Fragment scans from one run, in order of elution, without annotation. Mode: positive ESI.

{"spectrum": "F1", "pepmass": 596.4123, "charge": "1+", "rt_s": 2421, "ms2": [[578.3884, 100], [579.3711, 47], [337.2123, 41], [371.2645, 24], [354.2381, 24], [355.2230, 23], [551.1647, 21], [452.3083, 21], [451.3268, 20], [353.2206, 18]]}

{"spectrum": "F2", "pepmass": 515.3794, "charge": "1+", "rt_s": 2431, "ms2": [[497.3597, 100], [497.3000, 99], [470.3119, 28], [338.2154, 26], [384.2399, 23], [471.3179, 21], [453.3068, 21], [356.2264, 20], [337.2122, 15], [339.2192, 15]]}

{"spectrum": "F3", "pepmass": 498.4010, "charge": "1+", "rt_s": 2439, "ms2": [[481.3384, 100], [369.2382, 36], [337.2120, 34], [467.3228, 30], [481.3024, 25], [355.2232, 15], [354.2389, 14], [482.2860, 10], [382.2338, 9], [241.1547, 9]]}

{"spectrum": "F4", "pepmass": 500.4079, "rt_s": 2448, "ms2": [[482.3441, 100], [482.2841, 34], [482.3107, 27], [355.2260, 21], [338.2171, 18], [337.2135, 13], [372.2506, 13], [356.2278, 12], [483.2957, 11], [468.3284, 10]]}

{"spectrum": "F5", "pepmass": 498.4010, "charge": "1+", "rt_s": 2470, "ms2": [[481.3383, 100], [481.3019, 43], [337.2119, 29], [355.2230, 23], [354.2383, 20], [482.2853, 16], [382.2338, 15], [482.3453, 11], [255.1702, 11], [454.3469, 9]]}

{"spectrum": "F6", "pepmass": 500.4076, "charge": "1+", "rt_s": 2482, "ms2": [[482.3437, 100], [482.2849, 44], [355.2269, 19], [338.2169, 19], [337.2141, 14], [483.3209, 14], [483.2985, 12], [354.2405, 12], [369.2198, 12], [356.2284, 12]]}

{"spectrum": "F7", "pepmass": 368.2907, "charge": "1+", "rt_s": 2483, "ms2": [[337.2121, 100], [351.0693, 51], [360.2566, 20], [242.1388, 11], [210.1489, 9], [305.7305, 8], [238.1438, 8], [242.1750, 5], [228.1594, 5], [227.1754, 5]]}

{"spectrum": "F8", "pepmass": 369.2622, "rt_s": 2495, "ms2": [[360.2568, 100], [305.7304, 56], [360.7585, 29], [337.2121, 16], [296.7253, 16], [306.2320, 12], [351.2517, 11], [210.1489, 9], [268.1543, 5], [227.1755, 5]]}

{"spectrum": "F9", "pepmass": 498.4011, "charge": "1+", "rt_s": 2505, "ms2": [[481.3372, 100], [481.3012, 49], [337.2111, 28], [355.2217, 22], [354.2380, 21], [382.2331, 18], [482.2840, 13], [255.1696, 12], [482.3200, 12], [482.3440, 12]]}

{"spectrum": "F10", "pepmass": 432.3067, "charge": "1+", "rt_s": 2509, "ms2": [[320.9193, 100], [414.9872, 96], [322.9161, 70], [336.2279, 24], [208.9532, 15], [415.3071, 13], [210.9501, 12], [318.9221, 10], [209.1642, 9], [415.2435, 7]]}

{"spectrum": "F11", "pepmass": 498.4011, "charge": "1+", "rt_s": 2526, "ms2": [[453.3443, 100], [481.3391, 64], [480.3541, 19], [337.2141, 11], [354.2403, 9], [371.3022, 9], [369.2169, 8], [470.3703, 7], [355.2215, 7], [244.2028, 6]]}

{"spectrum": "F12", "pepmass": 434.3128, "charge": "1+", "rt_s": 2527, "ms2": [[209.1650, 100], [326.2803, 73], [417.3225, 70], [166.1591, 48], [336.2287, 42], [337.2116, 40], [322.9164, 34], [226.1914, 29], [210.1488, 29], [402.1461, 26]]}

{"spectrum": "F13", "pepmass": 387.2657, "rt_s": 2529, "ms2": [[369.2386, 100], [337.2125, 43], [355.2233, 32], [227.1757, 4], [228.1597, 4], [242.1754, 3], [210.1492, 3], [259.2019, 2]]}

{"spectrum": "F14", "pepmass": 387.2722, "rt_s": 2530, "ms2": [[369.2383, 100], [337.2123, 43], [355.2231, 33], [227.1756, 4], [228.1596, 3], [242.1753, 3], [210.1490, 3], [259.2018, 2]]}

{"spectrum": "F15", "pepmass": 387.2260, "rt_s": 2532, "ms2": [[369.2402, 100], [337.2140, 32], [355.2249, 30], [227.1767, 3], [228.1607, 2], [242.1764, 2], [259.2031, 1], [210.1502, 1]]}

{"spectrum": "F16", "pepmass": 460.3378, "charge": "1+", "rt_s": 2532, "ms2": [[440.1605, 100], [415.2539, 64], [385.2337, 20], [442.2570, 14], [400.2438, 11], [451.3289, 9], [382.2340, 9], [442.3194, 9], [245.1857, 8], [428.2404, 6]]}

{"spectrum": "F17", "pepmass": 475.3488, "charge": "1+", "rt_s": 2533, "ms2": [[387.2490, 100], [385.2345, 19], [429.7640, 11], [446.9271, 10], [466.3146, 9], [466.8501, 9], [457.2887, 9], [430.2722, 9], [457.2334, 8], [457.1017, 7]]}

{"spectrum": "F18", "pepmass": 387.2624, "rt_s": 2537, "ms2": [[369.2384, 100], [337.2123, 34], [355.2231, 31], [227.1756, 3], [228.1596, 3], [242.1752, 2], [259.2017, 1], [210.1490, 1]]}

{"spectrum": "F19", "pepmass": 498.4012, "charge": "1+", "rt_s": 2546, "ms2": [[481.3382, 100], [481.3022, 49], [337.2122, 31], [355.2228, 24], [354.2388, 21], [382.2336, 18], [482.3431, 15], [489.8560, 14], [482.2858, 14], [255.1706, 10]]}

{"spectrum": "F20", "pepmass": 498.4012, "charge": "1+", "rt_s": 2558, "ms2": [[453.3456, 100], [481.3423, 14], [489.3577, 12], [489.8559, 7], [480.3530, 6], [337.2103, 5], [480.2934, 4], [369.2443, 4], [300.3710, 4], [336.2236, 4]]}

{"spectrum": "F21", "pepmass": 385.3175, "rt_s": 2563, "ms2": [[366.7152, 100], [353.2071, 90], [367.2199, 44], [357.7100, 27], [376.2705, 23], [368.2545, 17], [240.1596, 16], [226.1438, 16], [368.0768, 12], [368.2179, 12]]}

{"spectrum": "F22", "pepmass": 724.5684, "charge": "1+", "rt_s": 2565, "ms2": [[707.4695, 100], [689.4594, 23], [681.4910, 17], [608.4023, 8], [337.2122, 7], [671.4486, 5], [594.3859, 5], [663.4811, 5], [611.4852, 5], [580.4073, 4]]}

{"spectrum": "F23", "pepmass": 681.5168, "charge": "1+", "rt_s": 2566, "ms2": [[681.5190, 100], [436.3374, 14], [662.5060, 13], [435.3340, 7], [336.2288, 4], [337.2322, 4], [453.3644, 3], [209.1653, 3], [454.3476, 2], [326.2809, 2]]}

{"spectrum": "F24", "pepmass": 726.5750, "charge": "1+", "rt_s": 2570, "ms2": [[708.4741, 100], [682.4943, 22], [690.4644, 20], [609.4046, 20], [499.3692, 9], [584.4547, 8], [582.3930, 7], [681.4576, 7], [498.3634, 7], [337.2133, 6]]}

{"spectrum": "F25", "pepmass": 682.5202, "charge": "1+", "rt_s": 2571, "ms2": [[682.5241, 100], [663.5115, 16], [437.3420, 9], [436.3391, 9], [435.3357, 4], [337.2336, 3], [336.2302, 2], [645.5003, 2], [209.1662, 2], [453.3660, 1]]}

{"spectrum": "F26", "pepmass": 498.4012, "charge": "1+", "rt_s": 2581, "ms2": [[481.3402, 100], [481.3048, 38], [337.2138, 34], [467.2967, 29], [355.2242, 22], [354.2403, 21], [382.2358, 19], [482.3453, 16], [391.7448, 12], [255.1713, 12]]}

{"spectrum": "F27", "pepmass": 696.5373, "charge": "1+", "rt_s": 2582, "ms2": [[678.4977, 100], [470.3423, 14], [454.3466, 10], [469.3397, 7], [583.4161, 6], [453.3417, 6], [660.4878, 5], [580.3782, 4], [679.4833, 4], [436.3366, 4]]}

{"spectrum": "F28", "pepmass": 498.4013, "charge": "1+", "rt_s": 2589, "ms2": [[453.3457, 100], [481.3404, 17], [466.2913, 16], [369.2403, 8], [337.2140, 7], [480.3053, 4], [259.2018, 4], [480.3431, 3], [489.3578, 3], [355.2231, 3]]}

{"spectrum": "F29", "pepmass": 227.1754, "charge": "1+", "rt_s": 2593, "ms2": [[210.1683, 100], [210.1488, 21], [164.1454, 7], [100.1120, 4], [101.1156, 3], [160.1336, 2], [211.1518, 2], [117.1386, 1], [187.8123, 1], [152.1701, 1]]}

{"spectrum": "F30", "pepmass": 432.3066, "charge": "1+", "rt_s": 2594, "ms2": [[320.9193, 100], [322.9160, 67], [336.2278, 32], [415.2596, 28], [423.8069, 27], [305.2224, 16], [210.9503, 16], [208.9531, 15], [334.2137, 15], [318.9225, 15]]}

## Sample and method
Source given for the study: environmental samples
Mass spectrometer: LTQ Orbitrap Velos Pro
Microcosm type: abiotic
Setting: East Elk stream
Time: day 0
Health: hydraulic fracturing unimpacted
Material: stream water
Treatment: DBNPA biocide
Study: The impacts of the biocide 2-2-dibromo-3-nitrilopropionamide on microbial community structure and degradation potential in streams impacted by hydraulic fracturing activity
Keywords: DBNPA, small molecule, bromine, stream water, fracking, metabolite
